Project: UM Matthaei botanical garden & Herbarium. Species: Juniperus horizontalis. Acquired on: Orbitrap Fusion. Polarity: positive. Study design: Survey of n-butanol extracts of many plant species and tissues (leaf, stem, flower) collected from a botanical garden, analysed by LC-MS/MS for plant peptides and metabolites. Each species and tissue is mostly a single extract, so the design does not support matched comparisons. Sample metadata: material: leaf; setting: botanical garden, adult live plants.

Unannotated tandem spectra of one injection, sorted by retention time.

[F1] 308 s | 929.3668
dominant (>50%): [465.1871]
major (20-50%): [288.1443]
minor (5-20%): [134.0602, 178.0500, 270.1339, 421.1968, 429.1661, 447.1764]
trace (<5%): [285.1234]

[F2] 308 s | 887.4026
dominant (>50%): [465.1872]
major (20-50%): [288.1443]
minor (5-20%): [134.0602, 178.0501, 270.1337, 285.1240, 421.1979, 429.1665, 447.1764]

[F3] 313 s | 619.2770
dominant (>50%): [452.1819]
major (20-50%): [261.0874, 482.1942, 589.2661, 619.2775]
minor (5-20%): [301.1185, 313.0825, 398.1725, 434.1709, 571.2583]
trace (<5%): [287.1027, 406.1758]

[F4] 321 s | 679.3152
dominant (>50%): [679.3197]
minor (5-20%): [401.2169, 619.2952]
trace (<5%): [102.9488, 104.9775, 105.9589, 358.3311, 467.5494, 525.7831]

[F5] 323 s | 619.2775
dominant (>50%): [426.2027, 452.1820, 456.2135, 482.1925, 619.2729]
major (20-50%): [261.0869, 589.2651]
minor (5-20%): [222.1126, 382.2126, 398.1722, 408.1939, 434.1722]
trace (<5%): [301.1172, 406.1802]

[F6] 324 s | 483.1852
dominant (>50%): [193.0496, 317.0843, 483.1835]
trace (<5%): [470.1956]

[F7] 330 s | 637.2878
dominant (>50%): [305.1127, 398.1715, 468.1778]
major (20-50%): [426.2025, 450.1663]
minor (5-20%): [158.9011, 164.0710, 235.1073, 261.0867, 263.1007, 287.1010, 328.1090, 371.1945, 380.1605, 404.1599, 422.1711, 432.1476, 444.2124, 452.1830, 456.2127, 589.2650, 607.2681, 619.2724]
trace (<5%): [74.0778]

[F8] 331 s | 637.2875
dominant (>50%): [305.1134, 398.1707, 468.1767]
major (20-50%): [426.2034]
minor (5-20%): [164.0708, 235.1085, 263.1017, 287.1035, 380.1599, 404.1616, 422.1710, 432.1521, 444.2140, 450.1684, 452.1826, 589.2642, 607.2737, 619.2814]
trace (<5%): [115.0388, 154.0725, 586.0948, 621.1948]

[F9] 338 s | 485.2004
dominant (>50%): [317.0845, 485.1995]
minor (5-20%): [420.6779, 444.1905]
trace (<5%): [71.0985, 130.9697, 170.1932, 270.9757, 425.2106]

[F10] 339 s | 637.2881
dominant (>50%): [398.1715, 468.1770]
major (20-50%): [305.1136, 450.1658]
minor (5-20%): [380.1594, 404.1601, 422.1714, 426.2021, 432.1571, 482.1942, 589.2645, 619.2762]
trace (<5%): [329.1134, 331.0931, 444.2137]

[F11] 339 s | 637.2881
dominant (>50%): [305.1134, 398.1710, 468.1768]
major (20-50%): [426.2017, 450.1652]
minor (5-20%): [164.0705, 329.1137, 331.0912, 380.1609, 404.1593, 422.1707, 432.1542, 444.2131, 482.1936, 589.2654, 619.2751]
trace (<5%): [263.1010, 603.8135, 607.2741, 637.2903]

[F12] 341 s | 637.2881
dominant (>50%): [398.1715, 468.1770]
major (20-50%): [482.1936]
minor (5-20%): [261.0871, 305.1133, 329.1133, 331.0920, 380.1604, 404.1627, 422.1707, 432.1560, 450.1653, 589.2670, 619.2784]
trace (<5%): [259.1088, 452.1811, 519.9581, 539.2613]

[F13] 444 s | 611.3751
dominant (>50%): [611.3742]
major (20-50%): [433.2533, 493.2757]
minor (5-20%): [347.1806]
trace (<5%): [59.9805, 219.0455, 239.9207, 303.0488, 356.0710, 465.2833, 579.3501]

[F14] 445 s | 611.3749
dominant (>50%): [611.3746]
major (20-50%): [347.1804, 493.2749]
minor (5-20%): [433.2534, 465.2823, 579.3492]
trace (<5%): [58.9802, 111.0203, 120.8546, 207.1499, 290.8617, 299.0601]

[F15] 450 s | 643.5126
dominant (>50%): [177.0885, 193.1199, 337.2350]
major (20-50%): [497.3806]
minor (5-20%): [353.2666]
trace (<5%): [265.1779, 409.2949]

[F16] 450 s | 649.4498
dominant (>50%): [177.0885, 223.1303, 253.1410]
major (20-50%): [193.1198, 207.0991]
minor (5-20%): [223.1084, 269.1711, 299.1833]
trace (<5%): [131.1069, 253.1155]

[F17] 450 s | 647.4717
dominant (>50%): [177.0886, 223.1306, 295.1878]
major (20-50%): [193.1198, 207.0988]
minor (5-20%): [253.1410, 265.1771, 269.1713, 311.2193, 325.1982, 333.7066, 341.2307, 413.2890]
trace (<5%): [411.2718]

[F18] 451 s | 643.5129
dominant (>50%): [177.0885, 193.1198, 337.2351]
major (20-50%): [497.3816]
minor (5-20%): [353.2654]

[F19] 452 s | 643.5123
dominant (>50%): [177.0885, 193.1199, 337.2347]
major (20-50%): [497.3817]
minor (5-20%): [265.1768, 353.2663]
trace (<5%): [409.2919]

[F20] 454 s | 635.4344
dominant (>50%): [177.0885, 223.1304]
major (20-50%): [163.0729, 179.1042, 193.1199, 207.0993, 239.1254, 253.1407]
minor (5-20%): [131.1067, 209.1158, 255.1566]
trace (<5%): [59.0500, 285.1658, 293.1725, 369.2254]

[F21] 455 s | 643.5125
dominant (>50%): [177.0885, 193.1199, 337.2347]
major (20-50%): [497.3810]
minor (5-20%): [353.2664]

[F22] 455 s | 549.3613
dominant (>50%): [177.0885, 207.0991, 253.1409]
major (20-50%): [163.0727, 223.1304, 239.1253]
minor (5-20%): [179.1040, 193.1200, 209.1147, 251.1246, 269.1356, 283.1506, 315.1771, 369.2250]

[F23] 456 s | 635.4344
dominant (>50%): [177.0884, 223.1302]
major (20-50%): [163.0729, 179.1041, 193.1197, 207.0989, 253.1409]
minor (5-20%): [131.1068, 209.1151, 239.1253, 269.1724]
trace (<5%): [59.0501, 223.1082, 251.1250, 255.1564]

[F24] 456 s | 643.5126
dominant (>50%): [177.0885, 193.1198, 337.2348]
major (20-50%): [497.3811]
minor (5-20%): [265.1776, 353.2649, 595.3789]
trace (<5%): [209.1513]

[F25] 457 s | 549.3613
dominant (>50%): [177.0885, 207.0990, 223.1306, 253.1410]
major (20-50%): [163.0728, 239.1249]
minor (5-20%): [131.1067, 179.1043, 193.1198, 209.1144, 269.1359, 283.1515, 315.1775, 369.2245]
trace (<5%): [135.0804]

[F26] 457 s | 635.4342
dominant (>50%): [177.0885, 207.0991, 223.1305]
major (20-50%): [179.1040, 193.1200, 253.1412]
minor (5-20%): [163.0728, 209.1151, 239.1256, 369.2259]
trace (<5%): [59.0500, 255.1562, 325.1993]

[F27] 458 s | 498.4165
dominant (>50%): [171.0141]
major (20-50%): [239.1130, 475.4004]
minor (5-20%): [153.0035, 155.0191, 193.1198, 221.1025, 223.1181, 391.3060]
trace (<5%): [194.0302]

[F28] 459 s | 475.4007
dominant (>50%): [171.0141]
major (20-50%): [239.1129, 391.3055, 475.4006]
minor (5-20%): [135.0807, 153.0038, 155.0193, 163.0724, 191.1068, 221.1027, 223.1186, 333.6802]
trace (<5%): [82.0482, 101.0719, 391.9813]

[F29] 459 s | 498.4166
dominant (>50%): [171.0141]
major (20-50%): [239.1132, 391.3063, 475.4003]
minor (5-20%): [153.0035, 155.0192, 193.1201, 221.1029, 223.1183]
trace (<5%): [194.0303, 194.1238]

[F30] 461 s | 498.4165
dominant (>50%): [171.0141]
major (20-50%): [239.1131, 391.3061, 475.4002]
minor (5-20%): [153.0036, 155.0192, 193.1199, 221.1025, 223.1183]
trace (<5%): [194.0305]
